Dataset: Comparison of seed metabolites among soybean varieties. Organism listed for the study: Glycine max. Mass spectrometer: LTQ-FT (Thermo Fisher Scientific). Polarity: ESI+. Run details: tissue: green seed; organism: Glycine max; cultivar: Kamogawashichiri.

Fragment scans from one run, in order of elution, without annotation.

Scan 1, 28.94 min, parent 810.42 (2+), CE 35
1222.67:4%
1221.61:7%
1166.59:3%
1165.67:12%
1164.62:21%
1066.62:3%
1065.51:10%
994.50:5%
794.23:5%
793.08:6%
789.14:4%
788.16:14%
737.58:17%
736.69:100%
727.68:5%
723.62:7%
722.71:15%
680.94:9%
680.10:51%
666.68:11%
665.93:10%
308.17:3%

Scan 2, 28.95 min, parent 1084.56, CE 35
967.37:4%
938.20:38%
937.09:100%
936.46:16%
921.11:6%
880.55:3%
867.63:5%
812.45:3%
775.13:11%
757.49:6%
756.80:45%
744.88:6%
738.99:17%
649.19:5%
614.38:9%
613.36:36%
612.58:4%
600.21:7%
599.18:23%
595.29:11%
582.09:15%
581.10:41%
563.19:3%
523.26:4%
474.38:3%
473.41:12%
455.29:50%
437.39:12%
423.28:3%
419.33:7%

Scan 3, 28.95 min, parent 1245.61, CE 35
1211.15:100%
1114.66:52%
1063.14:37%
889.96:23%
865.96:26%
765.18:49%
633.57:36%
615.32:38%
605.03:66%
579.76:28%
455.43:20%
421.58:47%

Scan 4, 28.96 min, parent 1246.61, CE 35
1178.89:57%
1170.33:31%
1120.35:73%
1095.01:60%
1094.41:71%
1089.78:35%
990.39:26%
937.15:15%
935.96:22%
747.75:8%
729.65:39%
633.14:73%
619.95:89%
615.28:100%
597.46:55%
579.44:9%
457.54:40%
439.35:39%

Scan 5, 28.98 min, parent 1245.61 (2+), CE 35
1371.06:58%
1223.32:68%
1215.62:100%
1095.33:100%
1077.82:38%
1063.22:83%
941.17:65%
921.91:68%
615.46:78%
609.40:41%
457.15:84%

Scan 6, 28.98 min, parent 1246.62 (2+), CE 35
1548.76:11%
1228.19:7%
1179.53:41%
1169.59:29%
1132.24:43%
1112.74:14%
1095.28:7%
942.67:11%
938.46:14%
651.26:44%
634.34:7%
633.20:57%
615.14:100%
597.63:10%
596.91:31%
579.45:4%
552.71:4%
511.44:7%
440.64:41%
439.51:20%
423.38:12%
421.35:10%
409.56:7%

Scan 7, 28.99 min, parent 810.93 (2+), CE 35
1222.73:5%
1221.59:9%
1166.61:4%
1165.64:14%
1164.63:18%
1066.64:5%
1065.59:9%
995.57:4%
994.49:5%
794.11:3%
793.40:4%
792.71:4%
788.22:20%
737.53:28%
736.65:100%
728.62:4%
727.75:5%
722.88:19%
681.07:14%
680.14:66%
666.59:9%
665.87:11%
308.28:4%

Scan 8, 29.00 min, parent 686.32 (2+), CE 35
1083.12:38%
1063.90:9%
1063.04:65%
1026.98:6%
938.26:8%
937.18:58%
902.58:8%
888.24:16%
887.19:89%
869.17:36%
802.87:10%
765.76:9%
748.55:10%
745.03:11%
739.30:7%
667.43:11%
613.88:11%
613.13:100%
605.23:15%
598.72:7%
583.14:8%
581.34:13%
575.33:11%
574.60:10%
573.49:34%
564.29:13%
563.26:58%
532.33:13%
531.48:10%
523.22:49%
443.89:7%
437.39:22%
435.10:21%
426.51:16%
289.16:35%
229.25:7%

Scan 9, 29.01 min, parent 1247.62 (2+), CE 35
1215.68:98%
1210.18:52%
1197.30:75%
1189.88:14%
1179.38:63%
1178.40:37%
1166.45:62%
1162.43:19%
1099.23:36%
1094.91:71%
1021.99:27%
984.77:67%
939.37:64%
937.01:100%
808.00:14%
765.20:33%
747.22:28%
713.52:19%
652.05:28%
633.23:58%
632.20:32%
616.34:40%
615.53:75%
597.61:93%
595.04:71%
486.86:55%
457.46:15%
440.29:28%
439.28:31%
424.46:32%
421.58:22%
381.22:67%
351.01:40%

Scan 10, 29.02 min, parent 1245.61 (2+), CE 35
1491.06:73%
1170.11:59%
921.32:26%
759.26:49%
725.13:55%
620.51:63%
616.34:100%
615.34:90%
607.16:16%
597.60:27%
456.48:80%
421.59:53%
405.18:86%

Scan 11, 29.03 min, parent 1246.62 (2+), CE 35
1396.46:30%
1179.05:100%
1096.40:15%
1094.90:46%
1093.63:19%
1077.27:20%
937.13:54%
914.89:11%
901.62:22%
861.41:65%
786.06:24%
783.26:7%
762.15:18%
749.23:35%
650.68:40%
633.05:57%
615.24:47%
599.09:18%
597.03:73%
582.17:11%
579.50:6%
567.59:6%
459.52:14%
439.43:18%
421.41:10%
419.66:8%
373.04:8%

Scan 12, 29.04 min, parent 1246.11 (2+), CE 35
1531.05:23%
1202.72:50%
1190.79:34%
1094.65:12%
966.26:41%
938.12:11%
856.51:44%
782.95:23%
744.21:31%
651.30:24%
632.38:36%
626.46:16%
615.41:100%
599.13:13%
597.11:26%
579.12:11%
558.15:13%
457.00:18%
442.40:8%
439.57:55%
421.60:16%
369.47:15%

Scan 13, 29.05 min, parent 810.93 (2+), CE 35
1223.58:3%
1222.65:5%
1221.71:9%
1166.66:3%
1165.57:10%
1164.63:18%
1066.61:5%
1065.56:10%
994.59:4%
793.59:5%
789.05:4%
788.14:16%
737.57:17%
736.67:100%
727.91:5%
722.69:18%
680.94:9%
680.11:52%
667.07:3%
666.15:17%

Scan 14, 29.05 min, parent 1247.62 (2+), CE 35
1293.92:55%
1179.59:60%
1099.28:42%
1094.96:46%
1094.13:16%
811.24:100%
665.10:33%
651.06:20%
634.31:31%
616.31:11%
615.71:76%
598.12:14%
581.53:42%
457.64:54%
439.38:28%

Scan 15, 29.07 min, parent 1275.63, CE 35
1194.72:11%
1193.81:26%
1185.67:8%
1184.22:44%
1153.57:5%
1134.53:7%
1124.16:6%
1093.60:22%
901.94:10%
883.82:4%
785.18:9%
729.48:9%
615.28:100%
597.08:17%
579.50:9%
549.92:3%
535.25:15%
525.36:7%
523.68:7%
491.33:4%
463.65:13%
457.26:31%
439.35:24%
421.56:28%
420.58:3%
409.57:29%
381.20:6%

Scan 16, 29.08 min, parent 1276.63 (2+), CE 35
1737.08:7%
1736.21:15%
1735.46:7%
1606.03:9%
1555.41:6%
1194.30:100%
1186.74:6%
1185.90:7%
1185.28:39%
1142.45:7%
1094.88:18%
1093.89:13%
1013.79:5%
945.54:23%
944.93:10%
936.90:35%
901.07:7%
814.23:16%
813.23:72%
795.34:7%
783.09:6%
633.12:40%
616.36:22%
615.19:65%
597.33:31%
579.42:19%
553.22:7%
548.45:5%
535.49:9%
517.61:8%
489.25:6%
457.12:31%
439.39:72%
422.64:6%
421.42:56%
404.45:6%

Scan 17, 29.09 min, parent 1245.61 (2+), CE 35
1214.02:47%
1213.39:17%
1196.98:32%
1097.23:100%
1093.42:25%
1083.47:53%
964.83:42%
935.13:53%
921.53:16%
901.69:51%
773.11:14%
745.34:36%
744.35:69%
618.14:18%
534.77:14%
457.29:54%
441.38:16%
404.84:30%

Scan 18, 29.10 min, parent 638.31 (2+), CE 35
965.20:29%
813.24:11%
621.11:18%
620.28:20%
619.06:10%
607.33:100%
600.25:10%
591.45:29%
581.16:52%
538.15:4%
527.50:10%
508.34:27%
479.55:21%
463.48:14%
451.42:11%
427.40:30%
422.65:14%
395.42:30%
372.02:12%
366.16:9%
354.24:22%
334.93:14%
332.23:15%
297.44:38%
206.91:8%

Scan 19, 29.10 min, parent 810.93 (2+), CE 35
1222.68:8%
1221.71:16%
1166.72:9%
1165.58:22%
1164.60:31%
1066.57:9%
1065.54:11%
995.56:4%
994.56:10%
795.40:4%
793.65:14%
792.85:8%
789.18:6%
788.20:39%
738.18:7%
737.16:99%
736.36:92%
728.15:11%
723.15:22%
722.44:16%
681.10:20%
680.13:100%
667.05:6%
666.21:27%
657.35:4%
609.34:3%
456.35:3%
308.17:6%

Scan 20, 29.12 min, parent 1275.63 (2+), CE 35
1193.97:57%
1192.56:25%
1185.53:34%
1184.43:74%
1126.28:10%
1095.10:19%
1077.45:14%
1059.94:17%
967.07:13%
937.11:17%
921.81:31%
919.48:7%
883.72:19%
813.04:14%
789.53:8%
777.31:22%
693.25:16%
651.17:17%
633.17:35%
615.15:100%
597.32:77%
579.43:56%
569.73:13%
536.98:11%
517.48:7%
509.45:13%
487.29:10%
457.47:83%
439.49:51%
429.48:8%
421.34:56%
419.57:13%
411.26:23%
409.38:18%
403.45:11%
398.99:8%

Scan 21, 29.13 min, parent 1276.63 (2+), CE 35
1737.96:6%
1736.58:9%
1719.14:6%
1605.34:6%
1555.69:9%
1208.87:9%
1194.91:46%
1194.09:95%
1186.01:12%
1185.28:38%
1184.58:23%
1124.49:6%
1121.28:9%
1094.90:29%
945.30:14%
937.97:6%
936.92:33%
814.28:5%
813.20:100%
795.10:12%
651.28:6%
633.04:63%
616.35:26%
615.32:94%
607.01:7%
597.36:40%
579.50:20%
545.59:6%
463.22:6%
458.30:6%
457.34:52%
440.29:8%
439.33:78%
423.37:7%
421.45:63%
403.65:11%

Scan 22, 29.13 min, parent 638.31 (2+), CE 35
1276.61:12%
945.38:66%
750.14:100%
619.58:31%
607.53:72%
606.59:21%
601.85:18%
592.37:24%
573.24:51%
568.06:70%
556.66:30%
546.37:40%
509.22:19%
475.65:28%
461.58:7%
427.19:21%
424.38:17%
395.22:62%
370.19:20%
330.98:68%
308.39:30%
237.08:6%
221.28:25%

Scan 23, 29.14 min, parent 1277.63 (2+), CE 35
1738.12:7%
1737.12:12%
1604.82:9%
1195.13:31%
1194.44:84%
1193.43:32%
1186.85:9%
1185.44:27%
1184.57:11%
1105.85:6%
1095.96:9%
1094.84:19%
1078.15:6%
981.82:9%
945.18:6%
938.15:15%
936.96:31%
919.17:9%
902.35:8%
814.17:42%
813.16:55%
650.80:7%
634.04:9%
633.04:36%
616.47:43%
615.35:100%
598.53:8%
597.38:47%
579.43:21%
553.18:5%
458.42:8%
457.34:38%
440.27:20%
439.41:52%
422.45:28%
421.44:60%

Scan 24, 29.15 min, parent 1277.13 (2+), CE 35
1737.58:12%
1736.81:18%
1736.12:12%
1604.38:13%
1574.22:8%
1194.79:43%
1193.94:94%
1185.80:31%
1184.90:34%
1183.76:12%
1112.65:8%
1095.36:11%
946.36:12%
945.45:12%
936.96:39%
919.58:9%
900.77:9%
884.63:8%
883.40:9%
814.25:13%
813.12:100%
634.06:17%
633.10:38%
616.36:41%
615.30:80%
598.51:7%
597.42:37%
579.32:24%
535.20:11%
458.04:11%
457.22:62%
440.44:25%
439.36:66%
421.41:55%
409.54:7%
403.48:21%

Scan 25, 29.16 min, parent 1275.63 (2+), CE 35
1559.62:5%
1415.44:37%
1397.65:3%
1195.08:19%
1194.07:71%
1187.36:11%
1185.68:8%
1124.74:16%
1112.67:9%
1095.41:24%
1030.51:11%
937.33:16%
935.53:9%
901.21:25%
883.34:12%
813.52:3%
804.25:7%
633.41:10%
615.23:100%
597.44:47%
579.56:20%
567.45:9%
535.40:11%
499.71:11%
457.34:61%
451.70:12%
444.66:7%
441.39:5%
439.33:76%
427.56:8%
421.44:32%
409.50:6%
391.13:8%

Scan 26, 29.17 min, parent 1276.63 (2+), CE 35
1738.16:7%
1736.80:27%
1605.05:8%
1195.30:9%
1194.38:100%
1193.73:51%
1187.60:20%
1186.75:13%
1185.54:9%
1184.92:51%
1142.48:7%
1113.76:8%
1095.82:13%
1094.33:8%
945.40:8%
937.29:10%
936.52:13%
901.80:6%
814.41:7%
813.18:85%
633.87:7%
632.98:33%
620.64:7%
616.26:7%
615.24:100%
597.55:31%
596.93:16%
579.88:8%
579.24:11%
463.20:9%
457.29:55%
440.35:8%
439.34:59%
422.51:17%
421.42:39%
403.39:7%

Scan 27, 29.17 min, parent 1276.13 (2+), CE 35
1737.50:11%
1736.52:12%
1575.37:5%
1200.88:5%
1194.77:17%
1193.92:100%
1193.15:18%
1185.31:29%
1184.54:8%
1113.45:4%
1095.42:6%
1094.70:9%
945.24:6%
936.95:19%
936.29:6%
919.49:9%
908.99:5%
883.69:11%
813.00:25%
794.79:4%
764.83:5%
711.36:8%
632.69:21%
615.48:70%
597.47:54%
595.80:6%
580.36:4%
579.42:14%
535.38:10%
457.24:42%
439.39:55%
427.59:5%
422.73:6%
421.42:35%
409.63:6%
403.22:7%

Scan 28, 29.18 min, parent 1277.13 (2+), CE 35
1737.93:12%
1605.80:12%
1194.82:72%
1193.89:79%
1186.25:9%
1185.18:63%
1114.04:9%
1095.18:17%
946.26:9%
945.50:9%
944.88:9%
937.99:9%
936.96:22%
901.30:7%
814.35:24%
813.31:70%
729.45:9%
633.82:7%
633.05:31%
616.32:13%
615.37:100%
602.72:8%
598.50:14%
597.49:39%
580.48:6%
579.68:19%
579.07:9%
552.70:6%
458.49:6%
457.36:41%
439.26:74%
422.60:11%
421.47:56%
405.36:6%
403.29:7%
363.32:5%

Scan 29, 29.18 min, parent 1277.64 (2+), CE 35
1738.04:6%
1736.84:8%
1195.26:35%
1194.48:88%
1193.80:37%
1192.88:6%
1187.50:5%
1185.87:16%
1184.78:38%
1094.82:15%
946.10:6%
944.92:7%
937.47:9%
936.59:16%
918.96:8%
901.39:5%
814.28:30%
813.15:59%
651.00:5%
634.29:14%
632.99:29%
616.39:35%
615.27:100%
598.40:15%
597.46:25%
580.34:12%
579.41:9%
458.41:14%
457.33:38%
441.20:5%
440.29:17%
439.32:43%
422.54:8%
421.48:35%
405.99:6%
399.51:5%

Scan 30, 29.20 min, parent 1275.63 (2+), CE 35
1904.28:4%
1604.33:10%
1406.98:5%
1296.86:21%
1193.95:31%
1113.02:10%
1095.73:9%
1095.04:8%
1094.11:7%
980.66:5%
919.33:8%
901.37:10%
883.55:10%
865.18:10%
813.13:14%
711.25:11%
693.55:5%
621.09:5%
615.94:5%
615.20:100%
597.49:85%
581.65:6%
579.50:20%
571.30:6%
567.58:6%
535.12:9%
525.58:4%
521.45:7%
517.71:5%
474.85:6%
467.28:5%
457.40:11%
455.17:12%
439.41:59%
421.29:54%
379.64:7%

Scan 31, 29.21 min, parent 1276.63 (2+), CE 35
1737.31:4%
1736.41:5%
1424.88:5%
1194.14:100%
1186.42:5%
1185.53:17%
1184.80:33%
1113.04:10%
1106.03:4%
1094.76:15%
962.82:7%
945.14:5%
937.01:25%
918.82:8%
883.39:6%
814.38:4%
813.25:61%
805.00:4%
694.41:5%
651.47:4%
638.46:4%
633.87:4%
633.08:26%
616.29:4%
615.33:66%
598.35:6%
597.24:30%
580.60:4%
579.68:11%
457.35:38%
440.39:4%
439.34:30%
422.44:8%
421.73:28%
421.08:6%
409.61:5%

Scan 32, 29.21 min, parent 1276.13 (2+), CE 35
1737.11:21%
1559.64:4%
1194.73:44%
1193.94:100%
1186.23:11%
1185.33:16%
1184.66:68%
1176.01:6%
1143.36:5%
1112.92:17%
1095.25:8%
1094.20:8%
1089.28:4%
1077.48:5%
945.09:7%
936.85:17%
919.35:10%
883.42:6%
813.21:30%
711.24:5%
633.04:19%
616.36:9%
615.29:69%
597.44:20%
580.38:7%
579.43:25%
457.32:32%
441.33:5%
440.19:5%
439.35:54%
421.42:23%
414.46:7%
411.73:7%
403.49:7%
381.48:9%
359.36:9%

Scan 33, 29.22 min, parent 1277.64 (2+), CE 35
1738.33:7%
1737.22:6%
1196.32:7%
1195.11:24%
1194.42:70%
1193.62:36%
1192.37:6%
1187.85:9%
1186.97:7%
1185.81:26%
1184.88:24%
1112.69:10%
1096.13:11%
1094.96:16%
1078.18:6%
946.01:6%
945.25:14%
937.63:12%
936.82:17%
883.50:9%
814.22:31%
813.10:85%
728.98:9%
650.94:10%
633.05:54%
616.38:29%
615.39:100%
597.36:44%
579.57:15%
458.23:7%
457.26:36%
440.41:11%
439.40:53%
422.61:6%
421.65:23%
420.94:7%

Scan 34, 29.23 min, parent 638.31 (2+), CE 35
1085.77:4%
621.46:30%
620.50:9%
619.38:13%
618.46:6%
608.73:4%
607.46:100%
602.45:5%
575.18:7%
564.15:9%
563.23:6%
527.36:3%
509.54:15%
495.38:6%
490.25:7%
427.13:27%
423.15:4%
396.24:4%
391.32:6%
377.89:13%

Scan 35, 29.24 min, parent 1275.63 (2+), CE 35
1572.80:11%
1194.42:13%
1193.81:33%
1189.51:9%
1188.89:9%
1107.86:4%
1094.46:17%
937.43:5%
932.72:3%
918.94:4%
901.44:12%
900.71:7%
865.32:7%
847.55:8%
841.75:11%
813.34:5%
803.89:4%
779.21:10%
651.08:9%
633.20:14%
632.59:4%
615.25:100%
599.56:3%
597.10:31%
579.52:24%
507.10:6%
481.55:6%
463.15:3%
457.38:19%
444.94:8%
441.24:8%
439.66:57%
439.02:11%
421.31:30%
411.52:16%
403.60:13%

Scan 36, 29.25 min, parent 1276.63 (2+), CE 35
1737.89:12%
1736.31:13%
1605.01:4%
1555.38:4%
1540.58:7%
1437.23:6%
1194.66:34%
1193.91:100%
1187.83:4%
1185.09:29%
1112.74:5%
1106.40:7%
1094.87:13%
1094.16:12%
1076.96:6%
945.18:10%
938.33:9%
936.71:15%
901.22:5%
814.37:10%
813.27:46%
633.10:21%
616.29:19%
615.27:90%
597.40:32%
579.60:12%
565.41:4%
553.25:8%
474.96:6%
457.39:39%
440.46:6%
439.43:70%
427.35:5%
422.39:7%
421.39:45%
403.51:6%

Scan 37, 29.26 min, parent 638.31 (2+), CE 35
945.28:48%
869.29:9%
813.38:18%
732.20:19%
621.45:5%
619.51:15%
618.37:50%
607.38:100%
604.50:23%
585.79:16%
575.45:24%
530.19:15%
524.51:10%
483.25:16%
464.48:5%
451.36:16%
445.56:6%
428.49:5%
427.56:5%
426.30:10%
425.31:16%
415.49:7%
409.50:5%
407.43:9%
399.41:9%
398.46:6%
395.52:9%
348.99:4%
320.15:9%
295.13:5%
195.29:3%

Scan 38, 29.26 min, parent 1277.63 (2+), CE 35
1736.65:7%
1573.91:7%
1194.93:18%
1194.16:72%
1192.88:12%
1187.16:8%
1186.43:6%
1185.42:22%
1184.48:8%
1112.58:12%
1077.95:6%
945.49:5%
937.94:9%
936.86:25%
919.54:11%
814.15:24%
813.23:41%
650.99:6%
634.18:11%
633.08:41%
617.34:7%
616.29:23%
615.31:100%
598.22:6%
597.41:24%
579.43:12%
570.65:5%
553.41:5%
535.51:7%
458.49:8%
457.40:33%
440.33:16%
439.34:48%
422.34:13%
421.41:27%
379.45:5%

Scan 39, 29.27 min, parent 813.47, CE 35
802.58:4%
794.44:15%
788.98:22%
738.10:17%
737.27:100%
723.44:10%
722.63:4%
681.59:17%
680.91:32%
680.23:21%
667.53:3%
666.78:9%
665.82:3%
633.00:14%
616.32:3%
615.29:75%
597.44:24%
579.38:10%
458.26:4%
457.27:77%
440.45:6%
439.46:55%
421.46:29%
399.47:7%
381.40:5%
351.26:3%

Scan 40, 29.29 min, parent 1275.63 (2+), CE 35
1736.87:14%
1605.01:17%
1556.47:8%
1407.20:18%
1193.79:53%
1193.06:28%
1186.96:7%
1185.53:5%
1184.79:19%
1143.12:12%
1106.08:10%
1096.01:6%
1059.14:8%
945.28:19%
883.21:19%
813.11:39%
810.95:14%
805.16:4%
776.92:4%
675.41:10%
633.04:3%
615.33:100%
609.25:4%
597.54:22%
579.74:7%
579.01:6%
552.79:10%
535.41:22%
457.23:25%
439.30:33%
423.51:10%
421.54:20%
419.70:5%
409.59:5%
403.30:12%
379.60:8%
